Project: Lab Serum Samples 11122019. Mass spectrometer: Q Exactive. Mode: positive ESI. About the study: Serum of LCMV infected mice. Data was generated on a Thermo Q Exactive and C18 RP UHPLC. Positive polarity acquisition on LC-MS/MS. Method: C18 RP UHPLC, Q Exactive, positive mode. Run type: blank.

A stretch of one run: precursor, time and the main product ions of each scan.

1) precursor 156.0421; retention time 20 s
peak 72.9378 71, peak 73.9383 5, peak 74.9383 6, peak 90.9482 25, peak 113.9640 100, peak 114.9666 8, peak 115.9643 15, peak 131.9744 46, peak 133.9745 4, peak 156.0420 9.

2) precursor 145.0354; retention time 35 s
peak 84.9604 13, peak 97.0080 10, peak 121.9662 9, peak 122.0195 100.

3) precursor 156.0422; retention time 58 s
peak 72.9378 76, peak 73.9383 5, peak 74.9383 5, peak 90.9482 25, peak 113.9640 100, peak 114.9668 8, peak 115.9642 14, peak 131.9744 46, peak 133.9748 4, peak 156.0422 10.

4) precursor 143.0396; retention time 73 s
peak 78.9975 7, peak 84.9603 52, peak 97.0081 24, peak 102.0135 7, peak 102.9708 7, peak 113.9639 4, peak 120.0239 100.

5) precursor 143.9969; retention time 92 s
peak 78.9977 6, peak 84.9603 86, peak 97.0081 26, peak 102.0137 6, peak 102.9709 19, peak 120.0238 73, peak 120.9816 5, peak 121.9668 8, peak 122.0195 100.

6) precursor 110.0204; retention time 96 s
peak 68.9434 6, peak 72.9380 10, peak 87.0045 100, peak 96.0098 11.

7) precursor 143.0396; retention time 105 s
peak 78.9976 7, peak 84.9603 45, peak 97.0081 26, peak 102.0134 6, peak 102.9706 6, peak 118.9674 4, peak 120.0238 100.

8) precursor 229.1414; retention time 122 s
peak 51.0321 4, peak 66.9129 4, peak 135.1713 5, peak 148.0869 15, peak 229.1411 100.

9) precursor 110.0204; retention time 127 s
peak 67.0550 11, peak 77.9993 10, peak 87.0046 100, peak 96.0098 10.

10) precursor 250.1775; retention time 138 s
peak 81.0705 6, peak 168.9189 8, peak 186.9292 16, peak 217.9567 5, peak 250.1778 100.

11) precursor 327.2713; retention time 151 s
peak 64.0647 4, peak 69.0706 7, peak 77.0059 31, peak 89.0599 4, peak 95.0164 100, peak 112.0777 5, peak 115.0681 4, peak 117.9571 4, peak 327.2729 28.

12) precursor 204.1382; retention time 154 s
peak 72.9378 9, peak 113.9640 100, peak 131.9743 48, peak 154.9903 9, peak 204.1384 45.

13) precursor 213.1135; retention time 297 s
peak 96.9752 6, peak 99.9237 5, peak 122.0388 5, peak 152.0066 36, peak 164.9849 6, peak 189.8030 6, peak 190.9151 6, peak 195.0126 13, peak 200.0020 5, peak 213.1136 100.

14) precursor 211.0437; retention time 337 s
peak 137.9673 5, peak 150.0659 12, peak 151.0116 11, peak 151.0705 5, peak 152.0067 100, peak 168.0766 33, peak 169.0804 9, peak 170.0303 30, peak 194.0177 6, peak 195.0125 8.

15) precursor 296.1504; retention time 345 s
peak 66.9501 7, peak 87.9780 12, peak 107.0608 20, peak 114.0469 7, peak 172.0876 7, peak 231.1243 13, peak 254.1015 16, peak 296.1513 100.

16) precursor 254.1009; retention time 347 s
peak 82.0658 25, peak 83.0225 22, peak 151.0088 23, peak 152.0069 80, peak 172.0867 59, peak 195.0125 100, peak 212.0773 25, peak 213.0626 25, peak 213.1129 34, peak 254.1001 79.

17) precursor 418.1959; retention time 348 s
peak 86.9727 5, peak 105.0044 7, peak 125.1692 5, peak 183.8259 6, peak 238.7764 6, peak 359.1586 12, peak 418.1964 100.

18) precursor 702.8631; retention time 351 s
peak 90.9771 46, peak 158.9641 54, peak 226.9515 100, peak 362.9264 14.

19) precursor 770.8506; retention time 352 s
peak 90.9771 63, peak 158.9642 52, peak 226.9516 100, peak 294.9398 5, peak 362.9255 20, peak 430.9122 7.

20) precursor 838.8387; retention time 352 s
peak 90.9771 33, peak 158.9641 51, peak 226.9514 100, peak 294.9407 5, peak 362.9277 19, peak 430.9145 7, peak 745.6998 5, peak 821.6776 5, peak 833.5118 5.

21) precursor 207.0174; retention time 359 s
peak 115.9643 100, peak 116.9720 5, peak 133.9747 32, peak 165.9909 7, peak 184.0015 11.

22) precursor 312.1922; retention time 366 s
peak 84.9603 45, peak 113.9640 18, peak 141.9589 22, peak 159.9693 24, peak 174.9000 37, peak 192.9108 41, peak 220.9055 27, peak 230.1401 22, peak 248.9005 100, peak 266.9116 50.

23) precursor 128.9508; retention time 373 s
peak 70.9425 8, peak 77.0017 11, peak 85.0074 41, peak 86.0069 100, peak 88.9084 5, peak 88.9530 5, peak 95.0121 10, peak 111.9687 33, peak 112.9671 5.

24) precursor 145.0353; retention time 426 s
peak 84.9603 16, peak 97.0080 8, peak 99.0444 4, peak 121.9665 11, peak 122.0195 100.

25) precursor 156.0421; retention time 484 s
peak 72.9378 77, peak 73.9383 5, peak 74.9382 6, peak 90.9482 24, peak 113.9640 100, peak 114.9659 9, peak 115.9643 18, peak 131.9743 45, peak 133.9746 6, peak 156.0422 13.

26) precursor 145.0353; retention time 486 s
peak 84.9603 15, peak 97.0080 10, peak 121.9665 8, peak 122.0195 100.

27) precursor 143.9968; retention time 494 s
peak 60.9871 5, peak 78.9975 6, peak 84.9602 90, peak 97.0080 32, peak 102.0133 5, peak 102.9706 15, peak 120.0238 67, peak 120.9809 5, peak 121.9665 9, peak 122.0194 100.

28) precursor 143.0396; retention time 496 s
peak 78.9977 7, peak 84.9603 46, peak 97.0081 23, peak 102.0137 5, peak 102.9706 7, peak 118.9681 5, peak 120.0238 100.

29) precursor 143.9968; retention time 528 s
peak 78.9977 4, peak 84.9603 88, peak 97.0080 31, peak 102.9709 14, peak 120.0239 59, peak 121.0274 5, peak 121.9664 8, peak 122.0194 100.

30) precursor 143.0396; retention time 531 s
peak 60.9586 5, peak 78.9976 7, peak 84.9603 46, peak 97.0080 26, peak 102.0134 10, peak 102.9705 8, peak 120.0238 100.

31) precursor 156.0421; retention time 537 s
peak 72.9378 79, peak 73.9382 6, peak 74.9383 6, peak 90.9482 25, peak 113.9640 100, peak 114.9655 9, peak 115.9643 15, peak 131.9744 50, peak 133.9745 6, peak 156.0420 15.

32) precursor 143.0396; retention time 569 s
peak 78.9975 7, peak 84.9602 52, peak 97.0081 23, peak 102.0133 7, peak 102.9706 9, peak 120.0238 100.

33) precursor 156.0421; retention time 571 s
peak 72.9378 73, peak 73.9381 5, peak 74.9383 5, peak 90.9482 23, peak 113.9639 100, peak 114.9673 7, peak 115.9643 15, peak 131.9743 44, peak 133.9746 5, peak 156.0421 17.

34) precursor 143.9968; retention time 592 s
peak 78.9977 5, peak 84.9603 53, peak 97.0081 22, peak 102.0133 4, peak 102.9705 8, peak 120.0238 56, peak 121.9665 12, peak 122.0194 100.

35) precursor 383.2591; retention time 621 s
peak 54.9081 6, peak 66.9354 6, peak 194.9879 7, peak 383.2586 100.

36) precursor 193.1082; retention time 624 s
peak 58.0659 7, peak 70.9424 23, peak 71.9408 12, peak 88.9528 7, peak 111.9687 100, peak 112.9669 35, peak 129.9790 51, peak 130.9769 15, peak 135.0442 25, peak 148.9771 5.

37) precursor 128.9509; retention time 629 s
peak 69.9931 11, peak 77.0020 17, peak 85.0075 27, peak 85.0405 12, peak 86.0069 100, peak 87.0194 52, peak 87.0561 7, peak 95.0127 14, peak 111.9688 39, peak 112.9672 7.

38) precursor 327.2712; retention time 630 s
peak 57.0707 5, peak 77.0060 24, peak 95.0164 100, peak 96.0158 7, peak 150.1387 5, peak 245.9915 5, peak 327.2715 17.

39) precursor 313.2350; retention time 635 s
peak 57.0705 5, peak 83.9420 5, peak 258.8936 6, peak 271.1632 7, peak 313.2350 100.

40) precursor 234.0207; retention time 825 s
peak 62.9825 6, peak 87.9775 66, peak 104.0088 19, peak 105.0039 100, peak 147.0145 4, peak 148.0095 24.

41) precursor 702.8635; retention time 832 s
peak 90.9771 51, peak 158.9641 56, peak 226.9514 100, peak 294.9393 6, peak 362.9270 13.

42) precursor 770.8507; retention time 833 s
peak 90.9771 43, peak 158.9642 66, peak 226.9514 100, peak 226.9732 6, peak 362.9274 14, peak 430.9114 5.

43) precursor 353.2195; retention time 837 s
peak 80.9484 6, peak 83.0609 5, peak 124.0870 20, peak 148.0868 19, peak 230.1401 100, peak 231.1424 6.

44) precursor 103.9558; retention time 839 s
peak 58.0659 18, peak 60.0452 5, peak 60.0815 4, peak 61.0405 54, peak 61.9286 15, peak 62.9299 100, peak 63.9283 6.

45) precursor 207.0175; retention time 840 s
peak 115.9643 100, peak 116.9720 5, peak 133.9747 33, peak 156.9906 4, peak 165.9909 7, peak 184.0015 11.

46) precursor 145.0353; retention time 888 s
peak 62.9298 5, peak 84.9603 12, peak 97.0080 9, peak 121.9664 24, peak 122.0195 100.

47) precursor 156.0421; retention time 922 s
peak 72.9378 79, peak 73.9383 6, peak 74.9383 7, peak 90.9482 24, peak 113.9640 100, peak 114.9658 9, peak 115.9643 20, peak 131.9743 48, peak 133.9747 6, peak 156.0421 11.

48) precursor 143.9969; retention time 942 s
peak 78.9977 8, peak 84.9603 100, peak 97.0080 28, peak 102.9707 14, peak 120.0238 69, peak 120.9655 5, peak 121.9664 7, peak 122.0195 99.

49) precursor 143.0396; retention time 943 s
peak 78.9975 6, peak 84.9603 53, peak 97.0081 25, peak 102.0134 9, peak 102.9708 6, peak 118.9676 6, peak 120.0238 100.
